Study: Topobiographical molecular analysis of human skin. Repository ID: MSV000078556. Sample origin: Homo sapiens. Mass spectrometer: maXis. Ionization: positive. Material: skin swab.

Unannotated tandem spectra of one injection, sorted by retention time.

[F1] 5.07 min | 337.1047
106.0640 6
112.9919 5
141.1159 6
151.0801 4
193.1570 5
218.9435 6
221.1111 5
222.0818 5
231.1257 4
261.1205 4
274.0406 5
283.1058 5
293.1264 5
297.1520 6
315.7456 6
335.1437 4
335.1792 4
335.2173 18
337.1050 100

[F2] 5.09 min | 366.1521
121.0999 81
151.0510 70
181.0889 70
225.0816 85
247.1606 81
289.1496 81
331.2191 70
336.8898 100
353.1935 70
364.2150 48

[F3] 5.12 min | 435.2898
91.0564 6
94.0709 6
97.0307 5
97.1031 5
119.0861 8
121.0387 13
128.0425 7
136.0831 5
145.1021 5
163.0391 6
163.1140 5
176.0307 5
179.1065 5
195.0879 6
207.1366 5
209.1225 5
210.1236 5
239.1221 5
240.0761 5
250.1168 5
259.1999 5
261.0404 5
273.1332 6
280.2333 6
285.1788 6
288.1665 5
344.1206 5
353.2383 5
379.2594 5
397.3094 5
413.2294 6
417.2714 15
418.2177 6
426.2494 6
433.2666 6
435.2834 100

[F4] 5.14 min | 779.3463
108.0905 4
117.0667 4
119.0853 4
120.0912 4
147.1136 4
206.0340 5
212.1400 4
221.0906 4
222.1383 4
259.1614 4
268.2661 4
303.1205 6
304.0531 4
304.1375 4
327.2096 5
328.1778 4
335.0239 5
339.1596 4
365.1321 12
371.3264 3
381.1474 4
393.1803 4
415.2164 5
418.2096 4
436.1857 5
437.1925 100
438.1967 28
439.2092 4
440.1960 3
447.2723 6
453.1614 8
461.2427 4
478.7761 4
659.1476 4
776.4623 4
777.4132 3

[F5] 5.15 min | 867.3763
157.0644 3
210.1178 3
229.0511 3
233.1100 4
244.1472 3
252.1679 3
268.2581 7
281.0526 3
342.4188 3
347.2034 3
356.7106 3
363.1719 3
370.2610 3
393.3065 3
394.2415 3
407.1876 3
409.2563 3
415.2063 3
415.2833 3
415.4332 4
436.2158 3
437.1926 5
449.2423 6
449.2971 4
451.2551 4
451.3192 4
452.3230 3
453.1661 100
453.7117 3
453.8430 3
454.1684 43
455.1664 14
456.1772 5
524.5824 3
660.8792 3
661.8813 4

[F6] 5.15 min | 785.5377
119.0845 3
203.1164 1
211.2056 3
267.1858 1
267.7938 1
268.2632 91
269.2674 27
270.2700 3
317.1996 1
366.1523 1
371.3263 100
372.1303 1
372.3293 24
373.3319 5
374.2812 1
374.3356 1
432.7513 1
434.6890 1
437.2007 3
459.2210 1
482.6601 1
745.9463 1

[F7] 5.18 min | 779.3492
120.0906 5
129.0658 5
135.0768 4
184.0680 4
198.0396 5
223.1320 5
227.1323 6
238.1177 5
257.1679 4
303.1328 7
319.1824 4
365.1338 13
365.1925 3
366.1487 6
381.1066 4
386.1980 6
407.1673 5
437.1916 100
438.1960 29
439.2119 9
440.2107 3
499.5560 4
555.3429 4
565.0364 4
572.8421 4
697.5762 6
705.4223 4
723.3834 4
725.3471 5
777.5232 4

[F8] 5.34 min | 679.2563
95.0317 7
99.9726 7
107.0842 7
148.0410 7
149.0570 6
157.1043 6
161.0940 7
163.1165 7
180.9738 6
188.0900 7
207.1027 6
227.1264 7
233.1767 6
251.8964 7
275.9926 7
277.9481 6
315.1279 6
337.1053 60
338.1075 9
346.1113 6
355.6787 6
359.1442 7
362.6795 7
364.1805 6
364.3170 6
365.1357 100
365.2512 11
366.1402 29
367.1422 13
413.1913 7
435.3359 6
441.2714 6
471.1761 6
525.2520 8
590.2895 7
645.3367 7

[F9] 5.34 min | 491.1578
105.0335 14
106.0372 2
149.0600 18
150.0634 2
160.9921 2
161.9920 1
179.0022 2
197.0112 2
215.0234 2
249.0449 2
267.0533 5
273.0777 2
285.0641 4
327.0533 1
334.0963 100
335.1012 11
336.0966 4
345.0630 2
371.0800 8
372.0810 2
389.0875 3
475.1060 20
476.1096 6
477.1097 1

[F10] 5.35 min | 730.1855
91.0564 11
105.0324 34
107.0883 7
109.0289 8
142.0789 8
149.0583 43
160.9900 22
178.9982 13
197.0121 12
198.0145 9
215.0253 8
241.1648 8
256.0417 7
263.1196 8
263.1776 8
264.1397 7
267.0526 9
336.2440 8
337.1066 14
344.2091 7
383.2501 7
413.2791 13
414.2890 8
416.0651 76
417.0656 37
418.0660 12
419.2363 10
422.4978 8
434.0759 100
435.0812 29
436.0851 9
484.5182 8
558.6230 10
726.5674 10
728.4404 8
730.1816 16

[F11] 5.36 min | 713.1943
103.0372 8
133.0855 8
146.1025 9
149.0593 52
151.1120 12
157.9901 8
165.0954 8
195.0128 8
197.0111 15
203.0257 8
205.0164 9
215.0206 25
219.1025 8
227.1443 10
251.0419 8
255.0331 8
261.1913 8
267.0563 13
285.0672 8
313.0595 10
329.0498 8
337.1038 8
371.0865 11
380.1426 10
396.0752 8
398.6989 8
399.0743 100
399.1498 10
400.0784 18
417.0848 35
418.0966 13
419.0805 10
444.1619 10
504.2999 9
556.1680 13
560.1652 8

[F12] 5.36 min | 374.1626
105.0337 27
106.0364 2
143.0664 2
149.0594 100
150.0623 13
202.0637 2
256.2315 1
278.2431 2
304.0287 2
315.1230 3
331.0545 1
339.2108 2
339.2602 1
372.2852 2

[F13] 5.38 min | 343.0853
97.0228 8
105.0333 100
106.0324 9
149.0599 52
149.0951 9
150.0651 10
152.0568 10
153.9941 9
157.0818 9
160.9729 9
163.0755 58
195.0073 8
195.0989 9
210.9890 10
215.9970 10
225.0188 11
227.0904 9
239.0001 16
252.0446 8
265.0118 18
267.0089 12
270.0139 8
283.0247 19
284.0232 13
285.0256 11
286.0340 9
298.9919 10
325.2130 10
326.0597 9
327.0744 12
327.2562 16
341.0992 9
341.1763 8
341.2130 8
341.2570 13
343.0838 58

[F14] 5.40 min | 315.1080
80.9298 1
95.0840 1
105.0339 26
106.0364 3
148.9640 1
149.0598 100
150.0631 13
151.0697 3
151.1486 2
153.0833 1
181.0593 2
201.0700 1
207.1483 1
208.1826 1
220.9131 2
223.0993 2
225.0367 1
227.0573 1
252.2466 1
262.1174 1
268.2721 3
272.2990 1
296.3129 1
297.2960 1
298.3055 1
299.3275 1
313.3304 2

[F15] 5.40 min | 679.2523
137.1354 10
157.0618 10
189.1247 8
239.1373 9
270.1348 9
337.1041 100
338.1112 23
365.1364 86
365.1866 8
366.1404 14
371.2293 8
379.9758 10
399.0601 10
399.1633 8
407.2475 8
415.1736 8
423.2239 8
436.6641 11
471.2664 8
487.1296 8
509.2498 9
586.3011 11
587.6016 9
657.4739 8
659.3564 12
667.9662 8

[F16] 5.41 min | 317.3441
91.0526 3
99.1196 3
105.0338 33
106.0382 2
149.0595 100
150.0616 35
151.0636 5
151.1143 3
154.0120 3
155.1120 3
159.1392 3
159.9690 3
163.1037 3
177.0901 3
183.1413 3
189.1056 3
201.0233 3
207.1111 3
212.0879 2
233.0718 3
245.0705 3
271.1519 3
275.1179 3
285.1771 3
290.1779 3
301.2133 3
315.3207 2

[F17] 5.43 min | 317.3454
98.1029 4
99.0781 4
105.0343 25
106.0344 6
109.1057 5
111.0791 6
117.0690 3
125.1345 6
133.1013 6
137.1342 4
141.1608 4
149.0592 100
150.0619 13
153.1719 4
163.1114 4
163.1435 4
174.9797 4
179.1729 4
189.0701 4
189.1275 4
193.1571 6
203.1815 4
207.1755 3
233.1524 3
239.2419 4
245.2241 7
255.0934 3
257.0468 4
263.2343 7
268.1029 5
277.1432 4
279.2305 9
281.2495 5
282.2437 4
308.1540 4
314.6692 4

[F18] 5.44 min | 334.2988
105.0333 37
106.0326 4
125.0166 5
135.1230 5
137.1342 4
142.9237 5
149.0596 100
150.0636 25
151.0665 4
151.0943 5
152.0641 4
182.9315 5
183.1413 5
191.0985 5
209.0815 5
233.1098 5
238.1239 5
258.2755 5
263.2274 4
281.2392 5
289.2136 5
293.1694 5
299.2585 6
327.9903 4
332.1514 6
332.3138 6

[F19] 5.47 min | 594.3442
111.0392 5
142.9379 8
146.0903 6
155.1045 10
209.1590 6
219.1347 6
235.0931 6
288.1898 5
290.1508 5
311.1253 24
329.1381 5
337.1026 100
337.2212 4
338.1052 22
339.0970 7
365.1330 6
525.3107 6
543.3251 6
552.0491 6
553.2597 6
559.2241 6
577.3633 5
591.3284 10
591.8115 7
592.3336 4
594.3389 9

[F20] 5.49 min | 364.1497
97.9946 51
105.0346 49
164.0727 64
165.1287 51
216.0935 42
243.0996 47
249.1492 53
258.2468 47
261.8762 44
265.1002 42
267.1565 82
273.0378 42
282.0667 53
305.1101 69
307.1080 44
331.2680 44
341.1307 100
343.1586 49
345.2389 44
360.2226 42

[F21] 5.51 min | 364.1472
97.9946 26
163.0681 27
164.0766 26
170.0858 23
177.1084 24
178.0728 22
209.1073 24
223.1438 27
231.9820 22
240.1622 22
245.1297 27
249.1867 23
267.1479 14
305.1040 38
321.1704 21
324.1202 38
327.2475 28
341.1273 100

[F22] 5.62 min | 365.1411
141.0499 5
157.0819 4
167.0838 4
167.1481 5
191.1069 8
221.1054 4
221.1290 4
243.0966 7
290.2527 4
313.2145 5
318.1812 5
341.8414 4
351.1302 5
363.1551 100
363.2496 4
363.2894 5

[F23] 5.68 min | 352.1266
140.9791 26
155.0168 27
237.0697 26
252.1174 35
268.9827 31
274.0079 27
294.1911 24
313.3024 30
350.0856 32
352.1227 100

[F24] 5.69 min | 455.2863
129.9936 7
155.0130 8
159.1117 7
161.0940 9
166.0958 9
195.1823 9
199.1632 7
200.1718 9
244.0384 7
263.0938 7
266.1101 24
267.1155 7
305.1599 7
353.0065 7
366.2663 7
371.2026 10
399.0722 9
407.1233 7
409.3447 7
412.8356 7
421.0890 7
431.0365 7
437.3334 7
445.7220 8
453.1189 7
453.3033 5
455.2836 100

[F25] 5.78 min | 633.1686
105.0344 3
118.9240 3
121.0889 3
152.0569 3
163.0763 4
165.0776 3
190.1132 3
207.0531 3
227.2027 4
233.0128 3
269.8442 3
307.0932 100
308.0958 18
308.1367 3
309.0993 6
349.0586 50
350.0620 15
351.0685 3
365.1294 6
367.0593 4
396.1861 3
411.2980 3
437.2110 3
458.9867 3
474.8039 3
490.0920 3
501.0638 3
529.3608 3
597.3704 3
620.9745 3
621.4521 3
625.3968 3
630.3992 4
630.9390 9
631.3607 4
631.4388 12

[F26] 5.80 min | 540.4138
152.1132 13
209.1620 14
218.1559 13
227.1960 15
258.9533 12
296.3310 13
302.9757 14
325.2416 11
330.2987 11
340.3562 15
341.3598 13
355.7123 11
360.3092 15
361.3075 16
380.2567 11
400.3241 11
402.3533 15
416.3637 14
418.9537 12
419.2224 12
435.7091 11
446.3848 13
460.4035 16
461.4024 14
484.0935 15
494.8081 12
499.6760 12
509.9095 11
519.0096 11
531.8950 100
532.3928 75
532.8980 39
533.4028 19
537.8892 13
538.3520 11
540.4092 82

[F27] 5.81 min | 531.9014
102.0687 8
105.0733 9
171.0986 8
211.1651 8
227.1922 16
249.9123 8
250.1921 9
258.7326 8
296.3177 10
324.7756 10
330.2229 8
335.1801 7
336.2377 12
340.3534 12
346.3056 8
346.7921 10
358.3231 8
360.3167 15
373.7080 10
380.2665 8
415.2285 8
418.3557 11
443.3074 8
446.3937 8
477.8584 8
481.3677 9
487.8785 10
494.9895 8
495.3876 8
498.8614 13
512.9985 8
524.3316 8
529.3214 20
530.2529 10
530.3543 10
531.8961 100

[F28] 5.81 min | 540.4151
95.0492 10
99.0425 8
182.1150 9
229.2166 9
265.0290 9
268.2430 9
289.2069 9
296.3337 8
299.1674 11
340.3726 9
342.3783 9
346.2260 9
358.3384 9
360.3110 10
368.8049 9
409.2965 10
478.7892 9
495.8615 9
498.9921 9
501.0060 9
501.3130 9
521.6312 10
525.2994 11
528.8630 10
531.8989 77
532.4028 57
532.4622 8
532.8967 19
533.4083 15
534.9792 9
536.8525 11
538.3347 9
538.8560 8
540.4088 100

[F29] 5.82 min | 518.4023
212.8384 9
224.1579 13
225.0965 9
227.2027 9
235.0962 9
259.0878 10
265.0970 10
268.2332 9
279.2324 9
280.7460 9
295.7453 9
296.3317 9
322.2440 11
340.3586 19
342.1981 11
346.3000 16
349.0656 9
360.3245 9
402.3599 13
432.3642 11
434.8258 11
443.8311 10
463.6626 9
467.3172 9
498.4948 15
503.3896 9
508.3532 9
509.8845 100
510.3893 87
510.8918 18
513.4852 13
516.8652 12

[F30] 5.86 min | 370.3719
124.9967 5
153.0244 5
155.0107 5
165.1595 6
194.1034 5
251.0012 6
253.1888 6
268.2562 5
275.1512 6
313.6651 6
324.1922 5
327.0670 5
328.9167 5
332.1517 5
368.1318 7
370.3686 100

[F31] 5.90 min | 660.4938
107.0492 3
133.0860 7
135.1000 3
156.1414 3
177.1136 9
184.1005 3
207.0712 3
221.1422 4
229.2194 6
255.2365 3
265.1655 3
273.2424 3
302.0976 3
309.1911 7
311.1630 3
317.2669 4
353.2258 4
365.1363 15
366.1322 5
371.2325 3
373.2319 3
378.1065 3
493.3810 3
495.7952 3
503.3084 3
537.3949 3
589.0633 3
640.4370 3
643.4635 39
644.4604 14
645.4622 6
647.4613 3
654.9578 4
655.4868 5
655.9715 4
660.4897 100

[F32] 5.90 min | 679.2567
118.0757 8
137.1366 7
163.0760 11
191.0134 9
195.0990 6
222.1383 6
233.1100 8
243.1666 6
283.1898 6
288.0653 6
293.7656 7
296.3303 6
308.7478 6
317.1819 6
324.3353 7
333.2141 7
335.1927 6
336.1883 6
337.1027 100
337.1951 11
338.1080 32
338.2705 6
341.2866 6
360.3057 6
363.1227 6
365.1336 59
366.1408 13
406.1893 6
437.0758 7
469.3137 6
481.6997 6
538.3276 7
613.4471 6
622.4123 6
633.4574 6
676.9841 14

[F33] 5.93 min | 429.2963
104.0732 9
141.0829 7
182.1114 12
184.1196 8
199.1411 8
224.1969 7
226.9350 7
245.2330 7
255.1415 8
362.1464 8
367.1426 7
369.1415 11
388.1588 10
427.2234 7
427.2833 5
429.2936 100

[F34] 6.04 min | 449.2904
102.8940 8
105.0327 12
106.0478 7
110.0694 6
149.0615 18
150.0606 6
163.0742 10
164.0785 6
165.0879 6
170.0446 6
183.1012 7
192.0756 7
193.0910 6
259.0304 6
261.0202 6
277.1519 7
319.0670 5
362.1272 7
364.2072 6
397.2793 6
406.0573 6
429.2844 6
431.1978 7
447.3084 4
449.2887 100

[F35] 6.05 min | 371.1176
105.0339 83
106.0356 10
162.8729 5
162.9744 6
163.0088 6
163.0747 100
164.0792 25
164.9908 5
165.0782 6
191.0055 10
209.0251 5
244.9929 6
252.0069 5
253.0179 10
292.0065 5
297.0442 9
301.0445 5
309.0976 13
310.3043 7
315.9949 6
337.2401 6
338.1571 7
339.0242 6
339.2805 6
344.6962 7
367.0507 5
368.1440 12
369.1154 5
371.1138 84

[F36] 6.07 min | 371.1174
105.0334 66
106.0334 6
133.0855 7
140.0317 8
145.9919 7
153.9862 8
161.0940 6
163.0755 100
164.0793 22
165.0009 6
173.0970 8
181.0166 10
192.9914 6
194.9740 7
196.9947 6
198.9697 7
213.0180 6
213.9885 6
219.0525 6
234.9919 6
241.0227 7
249.0268 8
250.0129 7
253.0122 7
265.0160 10
283.2667 6
292.0404 7
293.0402 10
309.0887 7
310.0969 8
342.0288 7
368.1526 30
368.4193 7
369.1222 7
369.1566 8
371.1142 75

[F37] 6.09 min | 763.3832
105.0325 2
146.9825 4
203.0417 2
221.0575 3
265.2071 2
293.1831 2
309.2790 3
320.0528 2
321.1434 8
365.1367 14
366.1399 6
403.3452 2
417.0852 3
418.7220 2
419.0716 3
421.0829 2
421.2326 100
422.0565 2
422.2360 26
422.3778 2
423.1060 5
423.2466 3
424.2264 2
435.0826 6
436.0995 4
437.0836 4
438.0778 4
454.9237 2
522.6852 2
542.1400 2
557.2658 2
586.3351 2
592.8040 2
721.7377 2
746.9077 2
761.2183 3

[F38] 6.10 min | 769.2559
105.0320 10
136.0816 5
160.9932 5
163.0762 15
197.0072 10
199.0903 5
204.0781 5
215.0228 5
225.1591 5
294.1985 5
301.0332 5
305.0627 6
323.0819 8
327.3642 6
336.2513 5
343.1512 5
347.1959 5
365.1378 7
366.1497 7
413.6602 5
415.3238 5
417.1339 6
421.2283 23
422.2315 21
423.2332 5
424.2394 6
427.1037 100
428.1100 25
429.1180 7
429.2697 9
445.1140 17
446.1140 7
447.1083 7
502.1770 5
686.3794 5
766.4700 5

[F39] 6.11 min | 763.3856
146.9820 4
221.0550 3
321.1424 4
365.1355 11
366.1412 2
421.2334 100
422.2351 20
423.2355 3
435.0832 1

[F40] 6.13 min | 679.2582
162.1456 5
163.0735 5
177.1159 5
199.2083 5
205.1188 5
237.0577 5
241.2020 5
258.0618 5
280.7463 6
319.1938 4
334.2967 4
336.2261 4
337.1066 46
337.2089 3
338.1038 17
338.2451 5
353.2235 5
355.2189 11
361.2009 5
365.1364 100
366.1364 9
367.1326 4
368.7937 5
371.1034 4
382.0059 5
474.3495 6
523.2175 5
534.1844 5
584.0751 5
620.4698 6
643.3713 5
658.4438 4
677.3991 3
